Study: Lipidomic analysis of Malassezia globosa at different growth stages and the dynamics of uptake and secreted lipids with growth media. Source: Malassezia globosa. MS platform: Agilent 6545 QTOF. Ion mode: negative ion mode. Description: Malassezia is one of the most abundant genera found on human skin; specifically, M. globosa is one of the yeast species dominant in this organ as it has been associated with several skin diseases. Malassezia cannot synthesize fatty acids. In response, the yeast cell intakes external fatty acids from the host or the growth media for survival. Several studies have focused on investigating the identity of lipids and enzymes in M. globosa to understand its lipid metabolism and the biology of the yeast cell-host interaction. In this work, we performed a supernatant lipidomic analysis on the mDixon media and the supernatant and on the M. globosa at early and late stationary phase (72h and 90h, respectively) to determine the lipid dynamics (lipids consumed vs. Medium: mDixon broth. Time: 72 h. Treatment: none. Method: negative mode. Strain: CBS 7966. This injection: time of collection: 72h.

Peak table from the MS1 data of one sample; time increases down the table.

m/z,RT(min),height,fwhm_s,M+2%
132.879,0.09,9.7e2,15,-
106.041,0.14,1.0e3,3,-
127.897,0.15,9.2e2,8,-
175.022,0.16,9.0e2,3,-
153.015,0.17,9.0e2,3,-
135.005,0.19,1.5e3,2,-
146.965,0.21,1.5e3,2,-
134.036,0.22,9.2e2,2,-
104.997,0.26,1.1e3,1,-
155.874,0.29,1.7e3,1,-
157.015,0.31,1.3e3,2,-
221.024,0.31,1.1e3,5,-
223.021,0.32,8.7e2,8,-
204.017,0.35,1.6e3,5,-
152.020,0.38,8.8e2,13,-
247.023,0.44,9.9e2,3,-
134.876,0.45,1.0e3,2,-
116.025,0.46,1.6e3,2,-
132.020,0.49,1.1e3,2,-
163.908,0.49,1.0e3,3,-
219.030,0.51,9.6e2,3,-
339.328,0.52,1.2e3,4,-
107.013,0.52,1.0e3,2,-
114.936,0.52,9.0e2,5,-
180.923,0.53,1.0e3,5,-
134.009,0.55,8.7e2,4,-
203.016,0.57,1.2e3,2,-
106.041,0.58,1.3e3,2,-
178.017,0.58,1.3e3,4,-
132.021,0.60,9.3e2,3,-
220.028,0.62,1.1e3,17,-
281.250,0.64,9.0e2,15,-
119.025,0.66,1.3e3,6,-
115.921,0.67,1.1e3,2,-
957.969,0.67,1.1e3,7,-
157.871,0.68,1.9e3,5,-
293.179,0.68,9.5e2,10,-
155.874,0.69,2.0e3,6,-
182.988,0.70,1.0e3,6,-
218.932,0.71,1.6e3,6,-
121.041,0.71,1.1e3,2,-
265.149,0.71,9.6e2,5,-
115.021,0.72,1.5e3,2,-
487.306,0.72,1.3e3,3,-
197.963,0.73,9.1e2,2,-
105.017,0.73,8.8e2,3,-
134.008,0.74,1.8e3,4,-
179.014,0.74,1.4e3,4,-
135.005,0.75,1.7e3,2,-
153.016,0.75,1.5e3,3,-
104.998,0.75,9.6e2,4,-
223.020,0.75,1.2e3,1,-
178.017,0.76,1.3e3,2,-
161.004,0.77,1.0e3,2,-
221.025,0.77,9.6e2,3,-
220.027,0.78,1.1e3,2,-
176.021,0.80,1.5e3,2,-
105.017,0.80,1.1e3,4,-
175.022,0.84,1.0e3,4,-
163.908,0.86,9.4e2,7,-
180.923,0.87,1.0e3,5,-
134.036,0.89,1.0e3,5,-
130.041,0.89,1.0e3,3,-
242.177,0.90,1.4e3,2,-
138.020,0.90,9.0e2,1,-
407.282,0.92,1.5e3,2,-
132.879,0.92,9.9e2,12,-
203.017,0.92,1.6e3,8,-
173.118,0.92,9.0e2,2,-
983.992,0.92,8.9e2,12,-
107.025,0.93,1.5e3,4,-
116.025,0.94,1.5e3,3,-
157.016,0.95,1.1e3,6,-
127.897,0.97,9.4e2,7,-
249.020,0.98,9.4e2,3,-
176.020,0.99,1.1e3,2,-
155.874,0.99,1.7e3,2,-
405.267,1.00,1.7e3,3,-
187.135,1.03,9.6e2,3,-
448.307,1.04,1.9e3,1,-
109.041,1.04,1.4e3,6,-
157.872,1.05,1.4e3,16,-
203.016,1.05,1.8e3,3,-
1055.867,1.07,1.7e3,74,31
116.026,1.08,1.6e3,3,-
134.877,1.09,9.0e2,11,-
339.201,1.11,1.3e3,5,-
116.025,1.19,1.5e3,3,-
107.025,1.19,1.6e3,2,-
221.024,1.20,1.3e3,5,-
220.027,1.20,8.8e2,3,-
132.879,1.20,8.9e2,19,-
983.992,1.21,1.1e3,5,-
174.956,1.21,8.8e2,9,-
174.828,1.23,1.3e3,5,-
176.020,1.24,1.1e3,3,-
134.877,1.24,8.9e2,14,-
236.105,1.25,8.9e2,2,-
132.013,1.30,2.0e3,2,-
221.025,1.30,1.3e3,2,-
104.998,1.30,9.1e2,11,-
135.005,1.31,1.0e3,7,-
339.328,1.31,9.6e2,3,-
105.018,1.33,1.0e3,4,-
119.025,1.34,1.7e3,3,-
220.027,1.35,9.6e2,4,-
179.014,1.39,1.0e3,13,-
171.831,1.41,1.6e3,10,-
248.023,1.41,1.1e3,2,-
160.008,1.42,1.0e3,6,-
161.004,1.42,9.1e2,3,-
176.020,1.43,1.1e3,5,-
138.860,1.44,1.3e3,4,-
249.151,1.48,1.2e3,2,-
264.967,1.49,9.7e2,8,-
284.269,1.50,1.4e3,3,-
174.956,1.51,1.0e3,2,-
174.025,1.51,9.0e2,4,-
107.025,1.54,1.7e3,3,-
225.795,1.54,1.2e3,2,-
265.149,1.54,1.0e3,3,-
134.037,1.54,9.3e2,5,-
180.924,1.57,1.2e3,4,-
218.032,1.57,9.4e2,2,-
207.010,1.59,8.9e2,6,-
248.024,1.60,9.1e2,15,-
157.015,1.61,1.1e3,4,-
175.022,1.65,1.0e3,2,-
179.014,1.65,9.4e2,5,-
174.956,1.69,8.9e2,14,-
325.185,1.69,1.9e3,5,-
134.876,1.69,9.4e2,8,-
132.020,1.75,9.8e2,7,-
197.807,1.77,9.1e2,3,-
114.936,1.78,1.3e3,3,-
127.897,1.81,9.4e2,6,-
109.041,1.82,1.5e3,3,-
195.811,1.83,8.9e2,6,-
264.967,1.84,1.0e3,2,-
116.026,1.85,1.6e3,3,-
119.025,1.86,1.1e3,3,-
104.997,1.86,9.0e2,13,-
437.293,1.87,1.6e3,4,-
130.997,1.87,8.9e2,5,-
220.027,1.91,1.4e3,2,-
403.308,1.92,9.2e2,3,-
171.831,1.93,1.8e3,3,-
132.020,1.94,9.6e2,3,-
233.008,1.94,9.9e2,5,-
221.800,1.97,1.6e3,3,-
135.005,1.98,1.3e3,2,-
219.029,1.99,9.9e2,4,-
109.041,2.02,1.5e3,3,-
247.025,2.08,8.9e2,4,-
177.017,2.10,1.1e3,7,-
104.998,2.11,9.0e2,2,-
311.297,2.12,1.0e3,2,-
315.255,2.12,1.4e3,4,-
1057.864,2.14,9.1e2,18,-
135.005,2.14,9.1e2,10,-
218.032,2.15,1.0e3,4,-
178.017,2.16,8.7e2,4,-
293.179,2.19,9.5e2,14,-
161.005,2.21,1.0e3,8,-
105.017,2.23,1.1e3,2,-
255.233,2.25,1.1e3,2,-
166.908,2.27,1.0e3,5,-
264.966,2.34,1.1e3,1,-
202.020,2.35,1.6e3,3,-
221.024,2.35,1.2e3,6,-
220.028,2.36,1.4e3,4,-
180.924,2.36,1.2e3,3,-
249.020,2.37,8.8e2,5,-
105.017,2.39,9.3e2,4,-
173.829,2.40,8.9e2,3,-
271.229,2.41,1.8e3,1,-
271.227,2.42,1.2e3,3,-
160.008,2.42,1.1e3,10,-
138.860,2.43,9.6e2,3,-
155.874,2.43,1.4e3,4,-
174.024,2.43,8.7e2,10,-
171.832,2.45,1.8e3,21,-
129.021,2.50,9.2e2,4,-
157.871,2.51,1.2e3,3,-
339.328,2.51,9.9e2,3,-
201.024,2.52,1.0e3,2,-
107.025,2.53,1.7e3,4,-
175.021,2.53,1.0e3,2,-
220.027,2.54,1.7e3,5,-
131.036,2.56,1.1e3,5,-
135.005,2.56,9.2e2,4,-
197.808,2.58,1.2e3,2,-
132.879,2.58,9.4e2,5,-
109.041,2.67,1.8e3,2,-
129.020,2.68,1.0e3,3,-
220.027,2.71,1.3e3,4,-
182.921,2.72,9.7e2,2,-
179.014,2.74,9.4e2,5,-
284.268,2.81,1.5e3,1,-
255.234,2.83,1.3e3,2,-
